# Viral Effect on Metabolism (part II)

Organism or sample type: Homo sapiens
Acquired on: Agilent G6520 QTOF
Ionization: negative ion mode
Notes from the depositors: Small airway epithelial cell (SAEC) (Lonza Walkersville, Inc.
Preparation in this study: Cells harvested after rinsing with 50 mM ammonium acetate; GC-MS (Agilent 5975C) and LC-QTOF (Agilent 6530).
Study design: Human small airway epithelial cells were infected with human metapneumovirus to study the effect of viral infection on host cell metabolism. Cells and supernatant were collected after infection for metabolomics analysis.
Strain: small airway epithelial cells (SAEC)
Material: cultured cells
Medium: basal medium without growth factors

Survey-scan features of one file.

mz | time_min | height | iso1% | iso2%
225.078 | 19.45 | 2.2e3 | - | -
94.983 | 19.45 | 2.2e3 | - | -
257.926 | 19.45 | 2.1e3 | - | -
477.328 | 19.45 | 1.9e3 | - | -
198.957 | 19.47 | 2.3e3 | - | -
216.923 | 19.47 | 2.2e3 | - | -
295.186 | 19.49 | 2.1e3 | - | -
511.289 | 19.49 | 2.0e3 | - | -
270.882 | 19.49 | 2.0e3 | - | -
315.216 | 19.50 | 2.5e3 | - | -
286.100 | 19.50 | 1.8e3 | - | -
254.024 | 19.50 | 1.8e3 | - | -
489.284 | 19.52 | 2.5e3 | - | -
526.922 | 19.54 | 2.9e3 | - | -
542.897 | 19.54 | 1.8e3 | - | -
402.994 | 19.55 | 4.7e3 | - | -
520.916 | 19.55 | 2.4e3 | - | -
167.026 | 19.55 | 1.8e3 | - | -
261.130 | 19.55 | 1.7e3 | - | -
198.960 | 19.60 | 1.9e3 | - | -
297.030 | 19.60 | 1.8e3 | - | -
587.955 | 19.62 | 1.9e3 | - | -
489.279 | 19.64 | 2.4e3 | - | -
408.011 | 19.64 | 2.2e3 | - | -
392.907 | 19.64 | 2.0e3 | - | -
158.927 | 19.65 | 3.0e3 | - | -
234.924 | 19.65 | 2.6e3 | - | -
263.476 | 19.67 | 3.4e3 | - | -
248.973 | 19.67 | 2.9e3 | - | -
371.540 | 19.67 | 2.6e3 | - | -
263.037 | 19.67 | 2.2e3 | - | -
760.195 | 19.69 | 3.0e3 | - | -
217.004 | 19.69 | 2.6e3 | - | -
427.026 | 19.69 | 2.5e3 | - | -
744.082 | 19.69 | 1.9e3 | - | -
270.933 | 19.69 | 1.8e3 | - | -
358.877 | 19.69 | 1.7e3 | - | -
776.174 | 19.72 | 2.6e3 | 33 | -
587.961 | 19.72 | 2.1e3 | - | -
346.057 | 19.74 | 4.7e3 | 29 | -
134.048 | 19.74 | 3.8e3 | - | -
499.276 | 19.74 | 2.2e3 | - | -
511.281 | 19.74 | 1.8e3 | - | -
287.220 | 19.75 | 3.0e3 | - | -
233.926 | 19.75 | 1.9e3 | - | -
565.925 | 19.77 | 5.0e3 | - | -
507.992 | 19.77 | 4.7e3 | - | -
448.001 | 19.77 | 3.5e3 | - | -
225.076 | 19.77 | 2.0e3 | - | -
330.993 | 19.79 | 2.0e3 | - | -
267.149 | 19.79 | 1.8e3 | - | -
186.978 | 19.80 | 4.2e3 | - | -
221.030 | 19.82 | 3.7e3 | - | -
198.958 | 19.82 | 2.2e3 | - | -
195.035 | 19.82 | 2.1e3 | - | -
303.217 | 19.82 | 2.0e3 | - | -
317.231 | 19.82 | 1.9e3 | - | -
544.944 | 19.82 | 1.7e3 | - | -
587.954 | 19.84 | 1.7e3 | - | -
192.905 | 19.85 | 2.6e3 | - | -
448.267 | 19.85 | 2.2e3 | - | -
338.993 | 19.87 | 4.0e3 | - | -
249.028 | 19.87 | 3.6e3 | - | -
254.907 | 19.87 | 2.6e3 | - | -
336.899 | 19.89 | 4.2e3 | - | -
292.893 | 19.89 | 3.9e3 | - | -
287.223 | 19.89 | 3.0e3 | - | -
310.902 | 19.89 | 2.0e3 | - | -
270.881 | 19.89 | 1.9e3 | - | -
474.275 | 19.90 | 1.9e3 | - | -
221.012 | 19.95 | 3.1e3 | - | -
131.000 | 19.95 | 2.3e3 | - | -
304.131 | 19.95 | 1.8e3 | - | -
460.218 | 19.95 | 1.8e3 | - | -
356.937 | 19.95 | 1.8e3 | - | -
297.163 | 19.97 | 5.3e3 | - | -
336.848 | 19.97 | 5.2e3 | 29 | -
416.196 | 19.97 | 4.7e3 | 35 | -
270.999 | 19.97 | 4.3e3 | - | -
292.854 | 19.97 | 3.9e3 | - | -
306.036 | 19.97 | 3.5e3 | - | -
174.053 | 19.97 | 3.4e3 | - | -
582.242 | 19.97 | 3.4e3 | - | -
461.204 | 19.97 | 2.5e3 | - | -
365.167 | 19.97 | 2.4e3 | - | -
364.179 | 19.97 | 2.3e3 | - | -
393.126 | 19.97 | 1.9e3 | - | -
120.023 | 19.97 | 1.9e3 | - | -
487.184 | 19.97 | 1.8e3 | - | -
359.145 | 19.99 | 4.4e3 | - | -
122.973 | 19.99 | 4.3e3 | - | -
459.223 | 19.99 | 3.6e3 | - | -
256.209 | 19.99 | 3.1e3 | - | -
235.023 | 19.99 | 2.4e3 | - | -
286.012 | 19.99 | 2.3e3 | - | -
257.898 | 19.99 | 1.9e3 | - | -
232.180 | 20.05 | 3.7e3 | - | -
180.995 | 20.05 | 2.6e3 | - | -
507.993 | 20.05 | 2.0e3 | - | -
397.154 | 20.05 | 1.8e3 | - | -
511.283 | 20.07 | 1.8e3 | - | -
287.224 | 20.09 | 3.3e3 | - | -
474.273 | 20.09 | 2.1e3 | - | -
408.282 | 20.10 | 5.3e3 | - | -
450.312 | 20.10 | 3.3e3 | - | -
248.973 | 20.10 | 2.6e3 | - | -
120.037 | 20.12 | 2.8e3 | - | -
461.291 | 20.12 | 2.8e3 | - | -
489.284 | 20.12 | 2.6e3 | - | -
381.185 | 20.15 | 3.4e3 | - | -
235.045 | 20.15 | 3.0e3 | - | -
463.295 | 20.15 | 2.6e3 | - | -
227.203 | 20.15 | 2.3e3 | - | -
477.326 | 20.15 | 1.7e3 | - | -
599.378 | 20.17 | 2.9e3 | - | -
345.013 | 20.17 | 1.9e3 | - | -
295.185 | 20.17 | 1.9e3 | - | -
267.147 | 20.17 | 1.9e3 | - | -
317.233 | 20.17 | 1.7e3 | - | -
473.276 | 20.19 | 5.1e3 | - | -
448.273 | 20.19 | 2.2e3 | - | -
344.279 | 20.19 | 2.1e3 | - | -
303.218 | 20.19 | 1.8e3 | - | -
359.203 | 20.20 | 5.1e3 | 21 | -
254.909 | 20.20 | 2.9e3 | - | -
220.067 | 20.20 | 2.0e3 | - | -
195.034 | 20.22 | 2.2e3 | - | -
364.239 | 20.22 | 2.2e3 | - | -
476.335 | 20.24 | 4.2e3 | - | -
432.266 | 20.24 | 2.7e3 | - | -
487.281 | 20.24 | 2.0e3 | - | -
122.969 | 20.25 | 4.4e3 | - | -
198.960 | 20.25 | 2.6e3 | - | -
499.275 | 20.25 | 2.2e3 | - | -
474.279 | 20.25 | 2.0e3 | - | -
114.928 | 20.25 | 1.8e3 | - | -
167.027 | 20.29 | 2.1e3 | - | -
269.046 | 20.29 | 1.9e3 | - | -
301.237 | 20.30 | 4.2e3 | - | -
571.241 | 20.30 | 1.8e3 | - | -
485.263 | 20.30 | 1.7e3 | - | -
365.230 | 20.32 | 2.5e3 | - | -
475.299 | 20.32 | 2.3e3 | - | -
409.280 | 20.32 | 1.9e3 | - | -
204.915 | 20.34 | 2.2e3 | - | -
120.034 | 20.34 | 2.2e3 | - | -
304.175 | 20.34 | 2.0e3 | - | -
419.264 | 20.34 | 1.8e3 | - | -
375.181 | 20.35 | 2.7e3 | - | -
391.249 | 20.35 | 2.2e3 | - | -
286.101 | 20.35 | 2.0e3 | - | -
249.029 | 20.37 | 3.4e3 | - | -
418.252 | 20.37 | 2.0e3 | - | -
341.194 | 20.39 | 3.0e3 | - | -
511.278 | 20.39 | 1.9e3 | - | -
312.989 | 20.40 | 2.5e3 | - | -
463.288 | 20.40 | 2.4e3 | - | -
397.159 | 20.40 | 2.0e3 | - | -
485.259 | 20.40 | 1.8e3 | - | -
188.941 | 20.42 | 2.7e3 | - | -
234.927 | 20.44 | 2.9e3 | - | -
423.277 | 20.44 | 2.4e3 | - | -
261.129 | 20.44 | 1.9e3 | - | -
211.065 | 20.44 | 1.8e3 | - | -
344.278 | 20.45 | 2.2e3 | - | -
241.219 | 20.45 | 1.9e3 | - | -
304.173 | 20.47 | 2.6e3 | - | -
463.294 | 20.47 | 2.4e3 | - | -
195.036 | 20.49 | 2.2e3 | - | -
255.026 | 20.50 | 2.8e3 | - | -
254.024 | 20.50 | 1.9e3 | - | -
249.033 | 20.52 | 3.3e3 | - | -
450.316 | 20.52 | 2.9e3 | - | -
234.925 | 20.54 | 2.6e3 | - | -
315.216 | 20.54 | 2.4e3 | - | -
493.150 | 20.59 | 1.8e3 | - | -
448.269 | 20.60 | 2.5e3 | - | -
423.281 | 20.60 | 2.2e3 | - | -
196.936 | 20.64 | 2.0e3 | - | -
559.936 | 20.69 | 2.7e3 | - | -
286.103 | 20.69 | 1.9e3 | - | -
263.039 | 20.69 | 1.8e3 | - | -
565.944 | 20.72 | 2.4e3 | - | -
393.192 | 20.72 | 2.2e3 | - | -
259.923 | 20.72 | 1.9e3 | - | -
442.016 | 20.74 | 4.3e3 | 19 | -
463.994 | 20.74 | 2.3e3 | - | -
294.897 | 20.74 | 1.8e3 | - | -
249.028 | 20.79 | 3.0e3 | - | -
263.039 | 20.79 | 2.0e3 | - | -
120.035 | 20.85 | 2.7e3 | - | -
474.276 | 20.85 | 1.8e3 | - | -
286.099 | 20.87 | 2.1e3 | - | -
196.932 | 20.87 | 1.9e3 | - | -
418.247 | 20.87 | 1.8e3 | - | -
254.960 | 20.99 | 3.5e3 | - | -
287.222 | 20.99 | 3.3e3 | - | -
450.314 | 20.99 | 2.9e3 | - | -
254.027 | 20.99 | 1.9e3 | - | -
345.017 | 21.02 | 2.0e3 | - | -
